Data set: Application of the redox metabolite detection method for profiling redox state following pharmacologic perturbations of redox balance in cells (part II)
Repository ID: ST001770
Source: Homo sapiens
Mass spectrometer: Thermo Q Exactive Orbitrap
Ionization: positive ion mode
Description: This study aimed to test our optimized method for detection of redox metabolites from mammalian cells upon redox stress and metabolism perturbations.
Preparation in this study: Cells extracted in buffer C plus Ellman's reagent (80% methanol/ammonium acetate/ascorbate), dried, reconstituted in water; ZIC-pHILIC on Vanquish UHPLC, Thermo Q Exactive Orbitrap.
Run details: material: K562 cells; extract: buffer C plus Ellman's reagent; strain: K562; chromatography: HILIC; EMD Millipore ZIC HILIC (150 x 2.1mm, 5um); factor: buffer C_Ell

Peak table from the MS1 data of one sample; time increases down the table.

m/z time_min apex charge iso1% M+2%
828.254 16.14 5.2e4 - - -
714.726 16.18 5.3e4 - - -
367.181 16.21 5.9e4 - - -
168.147 16.21 4.8e4 - - -
223.954 16.21 4.7e4 - - -
328.011 16.25 8.6e4 - - -
141.091 16.25 5.1e4 - - -
621.192 16.43 5.7e4 - - -
710.219 16.47 1.1e5 - - -
297.959 16.47 5.7e4 - - -
290.268 16.47 4.8e4 - - -
218.984 16.54 8.5e4 - - -
146.159 16.54 5.2e4 - - -
621.317 16.58 7.8e4 - - -
127.039 16.58 5.1e4 - - -
177.054 16.58 4.9e4 - - -
710.362 16.61 6.5e4 - - -
714.890 16.61 6.3e4 - - -
153.050 16.61 5.0e4 - - -
130.050 16.69 5.3e5 - - -
125.096 16.72 5.3e4 - - -
149.059 16.72 5.2e4 - - -
828.087 16.76 5.2e4 - - -
709.789 16.80 1.3e5 - - -
154.086 16.83 5.7e4 - - -
141.138 16.83 5.2e4 - - -
146.171 16.83 4.8e4 - - -
139.018 16.87 6.6e4 - - -
172.169 16.91 5.7e4 - - -
159.168 16.94 1.2e5 - - -
212.086 16.94 5.8e4 - - -
146.159 16.94 5.2e4 - - -
621.191 16.98 6.2e4 - - -
128.070 17.09 5.8e4 - - -
212.084 17.09 5.5e4 - - -
129.138 17.13 1.0e6 - - -
123.040 17.13 2.0e5 - - -
193.143 17.13 5.5e4 - - -
374.902 17.13 5.1e4 - - -
179.990 17.13 5.0e4 - - -
